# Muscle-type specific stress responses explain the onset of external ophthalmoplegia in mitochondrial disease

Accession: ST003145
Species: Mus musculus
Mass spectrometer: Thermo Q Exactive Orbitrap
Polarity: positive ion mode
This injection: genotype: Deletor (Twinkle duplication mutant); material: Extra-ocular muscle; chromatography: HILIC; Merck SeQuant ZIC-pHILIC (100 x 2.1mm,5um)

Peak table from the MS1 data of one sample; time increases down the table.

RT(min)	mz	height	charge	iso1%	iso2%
0.11	167.154	3.5e5	-	-	-
0.21	82.053	2.0e6	-	-	-
0.29	56.050	1.8e5	-	-	-
0.46	160.076	1.6e6	-	-	-
0.46	132.077	1.9e5	-	-	-
0.56	104.071	1.1e6	-	-	-
0.70	160.076	1.7e6	-	-	-
0.82	74.098	1.0e5	-	-	-
0.88	82.053	1.9e6	-	-	-
0.88	114.066	1.2e6	-	-	-
1.04	104.071	1.4e6	-	-	-
1.04	114.066	1.3e6	-	-	-
1.10	82.053	2.0e6	-	-	-
1.10	144.982	4.4e5	-	-	-
1.12	160.076	1.7e6	-	-	-
1.14	74.098	1.0e5	-	-	-
1.24	161.079	2.0e5	-	-	-
1.30	82.053	1.7e6	-	-	-
1.30	193.134	2.0e5	-	-	-
1.32	239.139	1.9e6	1	13	2
1.32	186.222	2.9e5	-	-	-
1.38	313.176	1.1e5	-	-	-
1.54	104.107	5.0e5	-	-	-
1.54	144.982	4.4e5	1	6	-
1.60	104.071	1.5e6	-	-	-
1.62	82.053	1.8e6	-	-	-
1.62	112.087	5.5e5	-	-	-
1.66	146.980	2.2e5	-	-	-
1.74	234.077	3.2e5	1	11	-
1.76	250.051	3.2e5	-	-	-
1.80	132.077	4.9e5	-	-	-
1.80	64.016	2.5e5	-	-	-
1.80	58.065	1.3e5	-	-	-
1.92	104.071	1.7e6	-	-	-
1.94	256.166	1.9e5	-	-	-
1.96	290.524	2.0e5	-	-	-
1.96	328.200	1.4e5	3	59	-
1.96	323.528	1.4e5	3	37	-
1.98	350.207	6.2e5	2	47	-
1.98	470.420	3.1e5	-	-	-
1.98	384.582	1.6e5	3	52	-
1.98	528.499	1.2e5	-	-	-
1.98	491.292	9.4e4	-	-	-
1.98	556.530	9.2e4	-	-	-
2.00	742.499	1.1e6	1	51	-
2.00	492.324	1.1e6	1	31	-
2.00	428.410	4.0e5	-	-	-
2.00	427.378	3.7e5	-	-	-
2.00	414.394	3.4e5	-	-	-
2.00	397.367	3.2e5	-	-	-
2.00	491.796	3.2e5	2	68	-
2.00	444.405	2.9e5	-	-	-
2.00	411.383	2.8e5	-	-	-
2.00	475.297	2.3e5	-	-	-
2.00	570.509	1.9e5	-	-	-
2.00	455.409	1.8e5	-	-	-
2.00	598.540	1.8e5	-	-	-
2.00	442.425	1.8e5	-	-	-
2.00	500.467	1.7e5	-	-	-
2.00	514.446	1.2e5	-	-	-
2.00	502.410	1.1e5	-	-	-
2.02	532.316	9.6e5	1	33	-
2.02	434.780	8.8e5	2	71	-
2.02	357.214	6.7e5	2	38	-
2.02	383.352	4.7e5	-	-	-
2.02	458.420	2.2e5	-	-	-
2.02	294.861	1.4e5	-	-	-
2.04	79.494	1.2e6	-	-	-
2.04	515.290	9.0e5	1	28	-
2.04	141.066	7.5e5	-	-	-
2.04	79.607	6.7e5	-	-	-
2.04	307.129	5.4e5	-	-	-
2.04	369.336	4.9e5	-	-	-
2.04	136.022	4.3e5	-	-	-
2.04	714.570	3.1e5	-	-	-
2.04	472.436	1.9e5	-	-	-
2.04	517.305	1.9e5	-	-	-
2.04	528.462	1.7e5	-	-	-
2.04	421.367	1.4e5	-	-	-
2.04	488.324	1.3e5	-	-	-
2.04	171.102	1.2e5	-	-	-
2.04	332.185	1.2e5	-	-	-
2.06	714.402	1.1e6	-	-	-
2.06	712.453	7.4e5	1	48	-
2.06	456.404	4.4e5	-	-	-
2.06	498.804	4.3e5	-	-	-
2.06	699.406	3.3e5	-	-	-
2.06	416.373	2.8e5	-	-	-
2.06	548.431	2.4e5	-	-	-
2.06	584.278	2.1e5	-	-	-
2.06	484.436	1.7e5	-	-	-
2.06	401.345	1.6e5	-	-	-
2.06	372.293	1.4e5	-	-	-
2.06	59.572	1.0e5	-	-	-
2.07	79.494	1.5e6	-	-	-
2.07	529.254	7.3e5	1	43	-
2.07	355.321	5.8e5	1	35	-
2.07	386.363	4.1e5	-	-	-
2.07	486.415	3.4e5	-	-	-
2.07	610.184	3.2e5	-	-	-
2.07	441.394	2.7e5	-	-	-
2.07	755.494	2.6e5	-	-	-
2.07	416.267	2.2e5	-	-	-
2.07	75.608	2.1e5	-	-	-
2.07	363.191	1.8e5	-	-	-
2.09	663.453	1.5e6	1	41	-
2.09	473.191	1.5e6	1	26	-
2.09	79.607	8.4e5	-	-	-
2.09	713.422	6.0e5	-	-	-
2.09	414.357	5.6e5	-	-	-
2.09	178.615	5.2e5	-	-	-
2.09	428.373	4.5e5	1	33	-
2.09	735.397	4.1e5	-	-	-
2.09	353.305	3.7e5	-	-	-
2.09	442.389	3.5e5	-	-	-
2.09	443.392	2.6e5	-	-	-
2.09	413.363	2.6e5	-	-	-
2.09	456.793	2.6e5	-	-	-
2.09	460.293	2.4e5	-	-	-
2.09	409.367	2.3e5	-	-	-
2.09	537.313	2.3e5	-	-	-
2.09	488.394	2.2e5	-	-	-
2.09	402.358	2.2e5	-	-	-
2.09	59.573	2.0e5	-	-	-
2.09	149.060	1.7e5	-	-	-
2.09	453.394	1.6e5	-	-	-
2.09	178.866	1.5e5	-	-	-
2.11	730.463	1.7e6	1	43	-
2.11	159.076	1.6e6	-	-	-
2.11	327.289	1.5e6	1	25	-
2.11	441.788	1.0e6	2	55	-
2.11	746.458	8.0e5	1	71	-
2.11	400.342	5.7e5	-	-	-
2.11	444.368	5.3e5	-	-	-
2.11	388.342	5.3e5	-	-	-
2.11	383.316	5.2e5	-	-	-
2.11	369.300	5.1e5	-	-	-
2.11	371.315	5.0e5	-	-	-
2.11	464.358	4.3e5	-	-	-
2.11	358.331	4.3e5	-	-	-
2.11	400.378	4.0e5	-	-	-
2.11	458.384	3.8e5	-	-	-
2.11	411.347	3.8e5	-	-	-
2.11	554.339	3.6e5	-	-	-
2.11	473.318	3.3e5	-	-	-
2.11	472.400	2.9e5	-	-	-
2.11	365.305	2.8e5	-	-	-
2.11	413.326	2.6e5	-	-	-
2.11	554.307	2.3e5	-	-	-
2.11	442.352	1.9e5	-	-	-
2.13	253.253	1.4e6	-	-	-
2.13	366.373	1.3e6	-	-	-
2.13	293.191	7.1e5	2	49	-
2.13	430.352	5.6e5	-	-	-
2.13	351.289	4.3e5	-	-	-
2.13	531.408	3.6e5	-	-	-
2.13	490.344	3.6e5	-	-	-
2.13	219.168	2.8e5	-	-	-
2.13	728.447	2.6e5	-	-	-
2.13	529.234	2.4e5	-	-	-
2.13	326.277	2.3e5	-	-	-
2.15	344.316	1.1e6	-	-	-
2.15	636.592	1.0e6	1	52	-
2.15	343.284	8.4e5	-	-	-
2.15	341.305	7.8e5	-	-	-
2.15	372.311	6.6e5	-	-	-
2.15	288.172	4.2e5	-	-	-
2.15	476.328	3.0e5	-	-	-
2.15	75.185	3.0e5	-	-	-
2.15	235.242	2.5e5	-	-	-
2.17	485.290	1.5e6	-	-	-
2.17	386.326	9.1e5	-	-	-
2.17	341.269	8.7e5	-	-	-
2.17	303.232	7.2e5	-	-	-
2.17	348.275	7.0e5	-	-	-
2.17	585.316	6.6e5	-	-	-
2.17	458.347	6.5e5	-	-	-
2.17	245.226	5.4e5	-	-	-
2.17	462.146	5.1e5	-	-	-
2.17	460.363	4.4e5	-	-	-
2.17	322.274	3.0e5	-	-	-
2.17	386.290	2.6e5	-	-	-
2.19	585.375	1.2e6	1	39	-
2.19	358.295	1.1e6	-	-	-
2.19	359.316	1.0e6	-	-	-
2.19	438.379	8.5e5	-	-	-
2.19	337.274	6.5e5	-	-	-
2.19	402.321	5.1e5	-	-	-
2.19	546.400	3.9e5	-	-	-
2.19	567.364	3.8e5	-	-	-
2.19	403.233	3.0e5	-	-	-
2.19	419.316	2.9e5	-	-	-
2.19	474.270	2.4e5	-	-	-
2.21	376.342	1.9e6	-	-	-
2.21	253.216	1.9e6	-	-	-
2.21	263.237	1.6e6	1	26	-
2.21	321.315	1.0e6	-	-	-
2.21	281.211	1.0e6	-	-	-
2.21	325.274	7.5e5	-	-	-
2.21	79.607	5.3e5	-	-	-
